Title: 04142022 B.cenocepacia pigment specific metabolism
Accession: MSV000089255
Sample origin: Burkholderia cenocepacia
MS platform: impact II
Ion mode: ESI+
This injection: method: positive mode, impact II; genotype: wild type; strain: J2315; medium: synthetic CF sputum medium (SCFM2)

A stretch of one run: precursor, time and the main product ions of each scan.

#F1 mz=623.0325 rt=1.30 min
mass/charge|Abundance
125.9920|0.104
186.9616|0.055
248.9787|0.059
267.9416|0.074
269.9377|0.113
274.9331|0.064
287.9465|0.084
289.9425|0.125
290.9262|0.094
291.9399|0.093
292.9229|0.061
311.9488|0.096
329.9585|0.052
331.9548|0.243
333.9500|0.080
349.9632|0.058
351.9598|0.161
352.9429|0.060
353.9561|0.088
371.9709|0.049
373.9633|0.108
391.9750|0.056
393.9703|0.395
395.9703|0.079
411.9784|0.050
413.9759|0.273
415.9738|0.203
455.9881|0.299
457.9813|0.096
475.9940|0.273
477.9892|0.398
478.9877|0.070
540.0056|0.804
541.0063|0.084
558.0165|0.318
623.0312|1.000

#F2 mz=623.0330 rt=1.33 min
mass/charge|Abundance
125.9914|0.105
186.9634|0.062
229.9203|0.052
248.9805|0.075
267.9394|0.061
269.9360|0.118
274.9330|0.059
287.9472|0.076
289.9432|0.139
290.9281|0.110
291.9389|0.101
292.9224|0.069
309.9508|0.074
311.9471|0.078
329.9580|0.052
331.9545|0.273
333.9500|0.087
349.9665|0.054
351.9601|0.180
352.9436|0.069
353.9547|0.089
373.9648|0.091
391.9758|0.051
393.9704|0.428
395.9653|0.076
411.9810|0.054
413.9772|0.269
415.9727|0.211
455.9879|0.301
457.9841|0.086
475.9940|0.264
477.9908|0.361
540.0063|0.791
541.0092|0.100
558.0152|0.284
623.0336|1.000

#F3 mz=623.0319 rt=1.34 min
mass/charge|Abundance
125.9918|0.088
186.9633|0.053
227.9265|0.044
247.9341|0.047
248.9801|0.046
267.9401|0.058
269.9371|0.107
274.9305|0.057
287.9503|0.065
289.9424|0.178
290.9281|0.075
291.9411|0.084
292.9229|0.067
309.9504|0.053
311.9479|0.049
329.9572|0.064
331.9535|0.213
333.9502|0.096
349.9638|0.058
351.9601|0.156
352.9445|0.052
353.9563|0.093
373.9619|0.068
391.9752|0.070
393.9703|0.374
395.9682|0.060
413.9766|0.236
415.9723|0.248
455.9872|0.244
457.9827|0.086
475.9943|0.292
477.9895|0.448
540.0052|0.798
541.0092|0.088
558.0161|0.304
623.0325|1.000

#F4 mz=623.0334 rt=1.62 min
mass/charge|Abundance
125.9917|0.147
168.0022|0.064
186.9624|0.047
245.9364|0.048
247.9335|0.055
248.9794|0.058
267.9441|0.057
269.9371|0.130
274.9330|0.057
287.9490|0.102
289.9435|0.215
290.9279|0.095
291.9376|0.119
311.9473|0.077
329.9599|0.098
331.9543|0.236
333.9481|0.084
349.9662|0.058
351.9600|0.183
352.9426|0.075
353.9544|0.133
354.9409|0.052
371.9709|0.053
373.9658|0.078
393.9723|0.409
395.9682|0.078
413.9782|0.238
415.9730|0.193
455.9885|0.271
457.9858|0.099
475.9955|0.292
477.9898|0.510
540.0056|0.779
541.0094|0.123
558.0165|0.329
623.0316|1.000

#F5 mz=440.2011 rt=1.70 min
mass/charge|Abundance
100.0760|0.027
109.0106|0.089
123.0103|0.025
136.0216|0.267
164.0164|1.000
165.0210|0.146
166.0133|0.029
192.0114|0.270
193.0136|0.035
210.0220|0.842
210.0801|0.169
211.0245|0.103

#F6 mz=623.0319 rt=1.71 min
mass/charge|Abundance
125.9910|0.082
186.9632|0.068
229.9217|0.045
248.9803|0.062
267.9414|0.071
269.9369|0.112
274.9325|0.081
287.9483|0.083
288.9313|0.045
289.9427|0.187
290.9275|0.122
291.9400|0.118
309.9523|0.057
311.9480|0.067
329.9591|0.073
331.9532|0.282
333.9498|0.090
349.9643|0.072
351.9601|0.169
353.9576|0.100
373.9643|0.068
391.9742|0.045
393.9712|0.354
395.9681|0.088
411.9822|0.045
413.9770|0.208
415.9724|0.221
455.9875|0.269
457.9849|0.094
475.9941|0.314
477.9898|0.373
478.9899|0.063
540.0068|0.722
541.0079|0.100
558.0160|0.293
623.0309|1.000

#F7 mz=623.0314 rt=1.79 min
mass/charge|Abundance
125.9917|0.134
186.9620|0.057
248.9798|0.066
267.9414|0.058
269.9382|0.113
274.9331|0.057
287.9477|0.096
289.9426|0.200
290.9277|0.125
291.9387|0.128
292.9249|0.062
309.9508|0.056
311.9482|0.068
329.9553|0.084
331.9538|0.284
333.9509|0.087
349.9655|0.065
351.9613|0.175
352.9459|0.057
353.9555|0.090
354.9416|0.050
371.9697|0.058
373.9647|0.098
393.9713|0.457
395.9665|0.096
411.9796|0.050
413.9766|0.252
415.9720|0.240
455.9878|0.323
457.9837|0.108
475.9927|0.334
477.9895|0.474
540.0056|0.862
541.0085|0.102
558.0188|0.311
623.0312|1.000

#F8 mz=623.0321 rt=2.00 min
mass/charge|Abundance
125.9914|0.160
168.0009|0.071
186.9630|0.070
204.9723|0.081
229.9214|0.072
269.9382|0.173
274.9326|0.105
287.9483|0.109
289.9435|0.306
290.9272|0.151
291.9389|0.143
292.9262|0.079
309.9507|0.063
311.9475|0.111
329.9598|0.128
331.9533|0.334
333.9513|0.154
349.9650|0.095
351.9589|0.255
352.9454|0.064
353.9566|0.117
371.9686|0.073
373.9644|0.106
391.9741|0.071
393.9704|0.543
395.9665|0.110
413.9774|0.283
415.9730|0.259
455.9872|0.393
457.9826|0.139
475.9929|0.453
477.9893|0.536
540.0070|1.000
541.0097|0.136
558.0164|0.359
623.0312|0.977

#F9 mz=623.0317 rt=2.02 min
mass/charge|Abundance
125.9912|0.132
186.9635|0.094
245.9375|0.070
248.9806|0.072
267.9418|0.092
269.9366|0.162
274.9316|0.091
287.9475|0.091
289.9435|0.232
290.9277|0.144
291.9398|0.134
292.9224|0.079
309.9528|0.090
311.9487|0.080
329.9580|0.089
331.9539|0.311
333.9481|0.088
349.9661|0.079
351.9602|0.225
352.9430|0.071
353.9554|0.120
373.9662|0.095
391.9760|0.070
393.9713|0.500
395.9684|0.105
413.9771|0.282
415.9731|0.267
455.9883|0.358
457.9832|0.100
475.9938|0.385
477.9899|0.553
478.9893|0.075
540.0065|0.843
541.0078|0.123
558.0176|0.302
623.0320|1.000

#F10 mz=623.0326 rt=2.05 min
mass/charge|Abundance
125.9919|0.123
229.9215|0.064
267.9444|0.058
269.9367|0.142
274.9316|0.054
287.9478|0.078
288.9319|0.049
289.9430|0.143
290.9268|0.115
291.9373|0.095
292.9217|0.056
309.9528|0.080
311.9468|0.083
329.9585|0.087
331.9539|0.261
333.9496|0.070
349.9651|0.069
351.9597|0.175
352.9445|0.060
353.9554|0.075
371.9663|0.055
373.9655|0.101
391.9772|0.064
393.9705|0.471
395.9667|0.093
413.9769|0.216
415.9724|0.204
455.9880|0.299
457.9833|0.098
475.9939|0.279
477.9895|0.450
478.9934|0.070
540.0058|0.837
541.0126|0.128
558.0178|0.287
623.0319|1.000

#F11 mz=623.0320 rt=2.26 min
mass/charge|Abundance
125.9912|0.104
186.9636|0.050
248.9813|0.055
267.9412|0.045
269.9380|0.096
274.9313|0.061
287.9477|0.083
289.9414|0.158
290.9263|0.101
291.9374|0.098
292.9256|0.057
309.9518|0.063
311.9489|0.068
329.9576|0.108
331.9549|0.192
333.9503|0.083
349.9655|0.056
351.9599|0.164
352.9479|0.092
353.9554|0.107
354.9407|0.057
373.9633|0.067
391.9760|0.053
393.9712|0.342
395.9655|0.090
413.9768|0.248
415.9721|0.222
455.9867|0.320
457.9850|0.072
475.9932|0.302
477.9887|0.388
540.0057|0.775
541.0074|0.115
558.0159|0.269
623.0323|1.000

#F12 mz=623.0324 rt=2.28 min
mass/charge|Abundance
125.9921|0.107
168.0014|0.059
186.9634|0.072
229.9210|0.035
247.9325|0.048
267.9426|0.068
269.9376|0.131
274.9324|0.057
287.9475|0.067
289.9429|0.152
290.9265|0.103
291.9376|0.099
292.9224|0.055
309.9504|0.070
311.9454|0.083
329.9578|0.066
331.9532|0.218
333.9491|0.071
351.9604|0.174
352.9457|0.078
353.9543|0.076
373.9639|0.098
391.9732|0.046
393.9699|0.388
395.9665|0.081
413.9761|0.240
415.9723|0.243
455.9866|0.310
457.9826|0.082
475.9933|0.287
477.9893|0.420
540.0045|0.765
541.0107|0.090
558.0159|0.319
623.0306|1.000

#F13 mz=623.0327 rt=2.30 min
mass/charge|Abundance
125.9915|0.091
168.0023|0.052
186.9645|0.051
227.9259|0.072
245.9371|0.056
267.9402|0.064
269.9370|0.162
274.9315|0.063
287.9474|0.071
289.9431|0.174
290.9274|0.085
291.9380|0.089
309.9508|0.058
311.9492|0.079
329.9590|0.089
331.9535|0.240
333.9490|0.110
351.9590|0.181
352.9459|0.056
353.9555|0.085
373.9649|0.074
391.9755|0.071
393.9707|0.351
394.9729|0.047
395.9665|0.084
411.9823|0.053
413.9766|0.213
415.9732|0.187
455.9871|0.258
457.9820|0.065
475.9931|0.296
477.9884|0.411
540.0056|0.754
541.0074|0.084
558.0168|0.293
623.0314|1.000

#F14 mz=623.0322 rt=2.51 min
mass/charge|Abundance
125.9911|0.110
186.9632|0.050
204.9729|0.043
227.9275|0.061
248.9806|0.048
267.9414|0.064
269.9375|0.150
274.9322|0.064
287.9483|0.107
289.9435|0.165
290.0072|0.047
290.9271|0.087
291.9385|0.098
309.9520|0.079
311.9482|0.055
329.9606|0.071
331.9528|0.211
333.9507|0.078
349.9651|0.067
351.9601|0.158
352.9508|0.069
353.9554|0.087
373.9653|0.066
391.9765|0.045
393.9710|0.413
395.9667|0.067
413.9776|0.229
415.9718|0.204
455.9879|0.293
457.9863|0.092
475.9938|0.282
477.9893|0.408
540.0068|0.741
541.0098|0.093
558.0178|0.264
623.0313|1.000

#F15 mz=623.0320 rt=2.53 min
mass/charge|Abundance
125.9916|0.106
186.9634|0.052
229.9225|0.052
248.9802|0.062
267.9432|0.082
269.9392|0.099
274.9346|0.067
287.9494|0.086
289.9431|0.210
290.9275|0.154
291.9395|0.113
292.9232|0.059
309.9559|0.079
311.9472|0.057
329.9579|0.065
331.9534|0.292
333.9518|0.100
351.9608|0.206
352.9440|0.076
353.9566|0.099
373.9667|0.069
391.9735|0.071
393.9718|0.506
395.9688|0.080
411.9791|0.056
413.9763|0.275
415.9723|0.215
416.9622|0.078
455.9871|0.310
457.9837|0.109
475.9950|0.353
477.9902|0.483
540.0071|0.818
541.0102|0.132
558.0174|0.313
623.0327|1.000

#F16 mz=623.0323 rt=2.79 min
mass/charge|Abundance
125.9916|0.107
186.9636|0.084
191.9576|0.044
229.9221|0.046
267.9397|0.053
269.9366|0.090
274.9319|0.086
287.9496|0.071
289.9431|0.166
290.9276|0.085
291.9387|0.078
292.9224|0.043
309.9509|0.062
311.9465|0.061
329.9584|0.079
331.9536|0.247
332.9370|0.057
333.9492|0.076
351.9599|0.164
352.9428|0.055
353.9556|0.086
373.9633|0.074
391.9765|0.080
393.9706|0.404
395.9644|0.055
411.9800|0.075
413.9764|0.255
415.9723|0.210
455.9871|0.270
457.9855|0.063
475.9940|0.298
477.9893|0.428
540.0065|0.792
541.0094|0.069
558.0156|0.301
623.0316|1.000

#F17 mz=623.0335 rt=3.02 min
mass/charge|Abundance
125.9908|0.057
186.9641|0.060
229.9211|0.040
245.9362|0.041
248.9800|0.043
267.9413|0.062
269.9352|0.120
274.9333|0.061
287.9488|0.053
289.9427|0.166
290.9283|0.091
291.9394|0.070
309.9526|0.059
311.9480|0.065
329.9574|0.084
331.9528|0.234
333.9489|0.062
351.9598|0.171
352.9429|0.049
353.9561|0.078
371.9670|0.057
373.9644|0.093
391.9736|0.040
393.9704|0.335
395.9672|0.058
413.9760|0.189
415.9713|0.184
455.9876|0.223
457.9824|0.069
475.9931|0.247
477.9890|0.347
540.0055|0.728
541.0071|0.097
558.0153|0.235
623.0310|1.000

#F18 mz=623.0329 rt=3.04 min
mass/charge|Abundance
125.9922|0.107
168.0024|0.041
227.9254|0.042
229.9213|0.053
248.9789|0.056
267.9413|0.061
269.9364|0.108
274.9324|0.070
287.9478|0.050
289.9448|0.123
290.9272|0.133
291.9390|0.075
292.9224|0.046
309.9511|0.067
311.9465|0.077
329.9600|0.067
331.9530|0.213
333.9512|0.075
349.9631|0.055
351.9613|0.143
352.9444|0.044
353.9561|0.108
373.9651|0.068
393.9727|0.404
395.9646|0.075
413.9770|0.244
415.9731|0.169
455.9872|0.260
457.9843|0.084
475.9950|0.259
477.9904|0.401
540.0067|0.720
541.0074|0.098
558.0176|0.252
623.0319|1.000

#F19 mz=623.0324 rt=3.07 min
mass/charge|Abundance
125.9923|0.108
186.9637|0.053
229.9222|0.047
267.9418|0.076
269.9367|0.159
274.9310|0.052
287.9476|0.068
289.9431|0.149
290.9272|0.107
309.9491|0.067
311.9467|0.095
329.9591|0.058
331.9536|0.292
332.9388|0.054
333.9486|0.083
351.9607|0.147
353.9565|0.105
354.9388|0.050
371.9676|0.073
373.9663|0.088
393.9702|0.426
395.9676|0.058
413.9766|0.235
415.9730|0.171
455.9870|0.240
457.9814|0.077
475.9952|0.293
477.9897|0.412
540.0057|0.779
541.0079|0.117
558.0153|0.306
623.0306|1.000

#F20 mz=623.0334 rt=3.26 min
mass/charge|Abundance
125.9919|0.136
186.9643|0.089
248.9809|0.071
267.9432|0.083
269.9375|0.219
274.9304|0.111
287.9476|0.086
289.9439|0.198
290.9290|0.144
291.9388|0.122
292.9246|0.067
309.9523|0.111
311.9460|0.126
329.9581|0.093
331.9538|0.354
333.9508|0.126
349.9655|0.071
351.9610|0.236
352.9446|0.079
353.9563|0.103
354.9448|0.079
371.9703|0.071
373.9634|0.104
393.9710|0.557
395.9672|0.088
411.9803|0.073
413.9771|0.356
415.9730|0.221
455.9889|0.340
457.9851|0.110
475.9938|0.399
477.9893|0.537
540.0073|0.938
541.0110|0.148
558.0162|0.313
623.0329|1.000

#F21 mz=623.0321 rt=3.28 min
mass/charge|Abundance
125.9917|0.108
186.9628|0.071
229.9230|0.048
245.9382|0.058
247.9335|0.048
248.9801|0.067
267.9438|0.064
269.9369|0.156
274.9334|0.052
287.9486|0.103
289.9440|0.197
290.9279|0.129
291.9402|0.112
292.9226|0.058
309.9520|0.051
311.9496|0.059
329.9588|0.062
331.9548|0.294
333.9511|0.125
351.9603|0.168
352.9464|0.056
353.9563|0.121
371.9693|0.051
373.9651|0.081
393.9716|0.434
395.9660|0.069
413.9775|0.243
415.9747|0.199
455.9874|0.304
457.9850|0.111
475.9946|0.309
477.9906|0.411
540.0068|0.764
541.0104|0.112
558.0176|0.267
623.0324|1.000

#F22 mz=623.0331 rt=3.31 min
mass/charge|Abundance
125.9913|0.122
168.0017|0.058
186.9637|0.061
248.9809|0.069
267.9412|0.059
269.9381|0.128
274.9327|0.103
287.9474|0.085
289.9440|0.249
290.9274|0.123
291.9406|0.109
292.9248|0.066
309.9534|0.080
311.9468|0.110
329.9584|0.130
331.9536|0.332
333.9519|0.102
349.9650|0.075
351.9594|0.229
352.9444|0.067
353.9557|0.123
354.9411|0.066
373.9645|0.087
391.9755|0.063
393.9699|0.468
395.9655|0.067
413.9765|0.235
415.9716|0.230
455.9879|0.333
457.9839|0.139
475.9948|0.365
477.9896|0.470
540.0059|0.770
541.0074|0.103
558.0175|0.309
623.0307|1.000

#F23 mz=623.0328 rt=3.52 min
mass/charge|Abundance
125.9913|0.098
168.0024|0.056
186.9632|0.061
206.9697|0.059
227.9272|0.063
247.9351|0.062
269.9365|0.157
274.9292|0.057
287.9484|0.058
289.9435|0.157
290.9252|0.091
291.9378|0.117
309.9508|0.069
329.9588|0.081
331.9535|0.291
333.9487|0.085
349.9641|0.064
351.9615|0.150
353.9555|0.093
373.9633|0.072
393.9689|0.430
395.9687|0.079
413.9766|0.291
415.9732|0.251
455.9864|0.287
457.9836|0.084
475.9946|0.295
477.9908|0.453
540.0052|0.857
541.0091|0.141
558.0168|0.341
623.0314|1.000

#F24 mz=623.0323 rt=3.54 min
mass/charge|Abundance
125.9919|0.093
248.9810|0.043
269.9374|0.078
287.9465|0.060
289.9430|0.187
290.9277|0.084
291.9373|0.099
309.9536|0.079
311.9473|0.093
329.9565|0.070
331.9545|0.246
333.9499|0.091
349.9638|0.059
351.9603|0.185
353.9545|0.077
373.9636|0.066
393.9698|0.409
395.9666|0.082
413.9765|0.227
415.9727|0.211
455.9877|0.288
457.9829|0.082
475.9944|0.266
477.9894|0.355
540.0059|0.757
541.0067|0.085
558.0164|0.282
623.0308|1.000

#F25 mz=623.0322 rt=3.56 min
mass/charge|Abundance
125.9919|0.071
168.0015|0.038
186.9627|0.069
245.9385|0.063
248.9801|0.058
267.9421|0.057
269.9379|0.077
274.9316|0.055
287.9485|0.063
289.9428|0.142
290.9284|0.106
291.9399|0.073
309.9507|0.073
311.9477|0.067
329.9586|0.091
331.9545|0.228
333.9496|0.095
349.9663|0.073
351.9613|0.169
353.9567|0.122
373.9677|0.072
393.9709|0.330
395.9676|0.066
411.9797|0.044
413.9783|0.174
415.9724|0.197
455.9889|0.244
457.9849|0.075
475.9934|0.302
477.9907|0.408
540.0062|0.786
541.0109|0.088
558.0171|0.267
623.0333|1.000

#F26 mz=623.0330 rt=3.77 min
mass/charge|Abundance
125.9917|0.080
163.0615|0.040
206.9713|0.038
245.9392|0.050
248.9790|0.046
269.9377|0.076
274.9322|0.047
287.9508|0.056
289.9428|0.133
290.9268|0.098
291.9403|0.078
292.9219|0.045
311.9484|0.061
329.9584|0.067
331.9535|0.156
333.9475|0.063
349.9645|0.069
351.9608|0.109
353.9569|0.078
371.9689|0.062
373.9626|0.063
391.9734|0.057
393.9697|0.326
395.9671|0.057
411.9813|0.051
413.9767|0.188
415.9729|0.165
455.9881|0.203
457.9876|0.068
475.9948|0.266
477.9890|0.333
540.0066|0.630
541.0104|0.101
558.0179|0.230
623.0317|1.000

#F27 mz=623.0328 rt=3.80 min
mass/charge|Abundance
125.9920|0.120
245.9362|0.053
267.9402|0.063
269.9383|0.120
274.9315|0.095
287.9484|0.080
288.9319|0.058
289.9435|0.130
290.9282|0.097
291.9393|0.128
292.9232|0.064
309.9517|0.071
311.9483|0.085
331.9543|0.245
333.9491|0.058
351.9598|0.200
352.9437|0.063
353.9561|0.088
371.9706|0.065
373.9641|0.068
391.9756|0.054
393.9706|0.401
413.9772|0.304
415.9709|0.192
455.9872|0.280
457.9847|0.109
475.9940|0.291
477.9891|0.459
540.0062|0.784
541.0082|0.089
558.0162|0.299
623.0311|1.000

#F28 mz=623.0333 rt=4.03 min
mass/charge|Abundance
125.9912|0.114
168.0015|0.047
248.9795|0.051
269.9367|0.120
287.9462|0.079
289.9442|0.151
290.9277|0.096
291.9387|0.093
309.9511|0.069
311.9471|0.056
329.9577|0.127
331.9534|0.275
333.9492|0.090
351.9597|0.199
353.9542|0.092
373.9659|0.075
393.9705|0.422
411.9809|0.058
413.9773|0.309
415.9728|0.237
455.9879|0.298
457.9848|0.096
475.9929|0.302
477.9907|0.432
540.0076|0.791
541.0089|0.084
558.0175|0.320
623.0312|1.000

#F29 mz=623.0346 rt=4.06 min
mass/charge|Abundance
125.9923|0.099
168.0019|0.044
186.9637|0.061
206.9688|0.042
229.9216|0.042
247.9327|0.046
248.9782|0.041
267.9414|0.049
269.9383|0.098
274.9335|0.049
287.9471|0.074
289.9438|0.137
290.9286|0.060
291.9398|0.072
292.9231|0.068
309.9511|0.051
329.9567|0.064
331.9539|0.234
333.9496|0.071
351.9613|0.145
353.9578|0.059
373.9636|0.072
393.9716|0.331
395.9666|0.060
413.9760|0.266
415.9723|0.149
455.9880|0.253
457.9864|0.072
475.9958|0.274
477.9897|0.312
540.0064|0.664
541.0079|0.078
558.0189|0.284
623.0312|1.000

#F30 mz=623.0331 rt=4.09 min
mass/charge|Abundance
125.9917|0.113
168.0029|0.061
186.9629|0.068
248.9794|0.070
267.9436|0.076
269.9368|0.117
287.9482|0.077
289.9439|0.140
290.9275|0.133
291.9388|0.074
329.9576|0.097
331.9536|0.228
333.9492|0.087
351.9594|0.163
353.9561|0.074
373.9641|0.089
393.9713|0.343
395.9678|0.067
413.9766|0.254
415.9728|0.205
455.9875|0.244
457.9860|0.101
475.9952|0.304
477.9902|0.468
540.0064|0.769
541.0104|0.111
558.0165|0.260
623.0309|1.000

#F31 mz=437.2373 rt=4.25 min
mass/charge|Abundance
70.0647|0.055
72.0809|0.062
84.0807|0.051
86.0963|0.066
120.0805|0.046
143.1184|0.055
267.1355|0.111
437.2364|1.000

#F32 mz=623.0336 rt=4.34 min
mass/charge|Abundance
125.9915|0.135
186.9634|0.049
267.9418|0.061
269.9377|0.139
287.9473|0.074
288.9325|0.044
289.9444|0.177
290.9269|0.086
291.9386|0.092
309.9536|0.064
311.9480|0.074
329.9574|0.080
331.9541|0.269
333.9514|0.079
349.9654|0.054
351.9597|0.134
353.9579|0.096
373.9655|0.067
393.9712|0.427
395.9675|0.078
413.9780|0.230
415.9731|0.201
455.9872|0.279
457.9846|0.093
475.9943|0.336
477.9888|0.401
540.0054|0.777
541.0101|0.122
558.0164|0.349
623.0317|1.000

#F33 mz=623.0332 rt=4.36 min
mass/charge|Abundance
86.0969|0.048
125.9917|0.108
186.9617|0.060
247.9323|0.067
267.9426|0.065
269.9371|0.103
274.9343|0.065
287.9495|0.055
289.9421|0.138
290.9286|0.108
291.9384|0.086
292.9234|0.053
311.9465|0.075
329.9601|0.084
331.9541|0.221
333.9502|0.058
351.9603|0.152
352.9445|0.074
353.9573|0.080
373.9648|0.117
391.9745|0.076
393.9710|0.344
395.9649|0.077
413.9767|0.261
415.9724|0.201
455.9880|0.302
457.9821|0.079
475.9946|0.290
477.9905|0.439
540.0062|0.773
541.0070|0.088
558.0173|0.268
623.0314|1.000

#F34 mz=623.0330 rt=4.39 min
mass/charge|Abundance
125.9913|0.098
168.0012|0.052
267.9418|0.068
269.9359|0.120
274.9330|0.072
289.9436|0.144
290.9284|0.112
291.9400|0.066
311.9479|0.065
329.9561|0.092
331.9528|0.192
333.9496|0.090
349.9648|0.063
351.9594|0.185
352.9438|0.067
353.9561|0.094
373.9644|0.067
393.9700|0.379
395.9659|0.077
413.9776|0.250
415.9721|0.239
455.9870|0.322
457.9845|0.077
475.9931|0.307
477.9897|0.364
540.0063|0.745
541.0071|0.115
558.0176|0.256
623.0309|1.000

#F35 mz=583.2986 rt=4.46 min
mass/charge|Abundance
86.0600|0.026
104.0703|0.040
128.0699|0.029
129.0555|0.052
159.1136|0.163
166.0857|0.039
172.0969|0.044
187.1093|0.052
232.1184|1.000
233.1210|0.130
352.1871|0.092

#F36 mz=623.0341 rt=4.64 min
mass/charge|Abundance
86.0960|0.044
125.9924|0.080
248.9786|0.061
269.9382|0.102
287.9468|0.069
289.9424|0.155
290.9274|0.113
291.9394|0.081
311.9471|0.079
329.9585|0.072
331.9537|0.174
347.1073|0.149
351.9600|0.132
352.9433|0.066
353.9543|0.093
373.9623|0.077
393.9709|0.321
395.9678|0.079
413.9770|0.223
415.9732|0.179
455.9873|0.295
457.9828|0.076
475.9947|0.319
477.9904|0.382
540.0064|0.715
558.0164|0.244
623.0309|1.000

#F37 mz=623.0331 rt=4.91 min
mass/charge|Abundance
86.0975|0.092
125.9923|0.114
201.1238|0.121
269.9372|0.105
274.9332|0.077
287.9477|0.126
289.9434|0.140
290.9284|0.106
291.9397|0.164
329.9604|0.088
331.9546|0.263
349.9661|0.069
351.9601|0.186
352.9444|0.079
353.9564|0.109
373.9646|0.086
393.9705|0.412
395.9661|0.068
413.9768|0.237
415.9738|0.267
455.9868|0.249
457.9834|0.092
475.9939|0.297
477.9907|0.422
540.0072|0.796
541.0107|0.112
558.0172|0.268
623.0321|1.000

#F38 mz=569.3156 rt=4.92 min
mass/charge|Abundance
70.0649|0.036
84.0809|0.066
286.0216|0.249
569.3139|1.000

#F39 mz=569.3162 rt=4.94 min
mass/charge|Abundance
84.0818|0.040
86.0971|0.037
286.0204|0.179
569.3138|1.000

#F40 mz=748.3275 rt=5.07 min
mass/charge|Abundance
102.0553|0.049
110.0251|0.019
128.1071|0.106
153.0660|0.137
166.0502|0.065
181.0603|0.072
184.0611|0.033
196.1081|0.288
197.1127|0.034
208.1086|0.085
209.0924|0.329
210.0934|0.038
222.1241|0.062
224.1031|0.051
226.1187|0.543
227.1218|0.078
236.1039|0.035
237.0877|0.078
250.1193|0.023
254.1145|0.152
255.0982|0.168
256.0998|0.024
272.1235|0.042
280.1656|0.127
308.1611|0.152
431.2032|0.049
449.2148|0.143
450.2170|0.024
748.3255|1.000
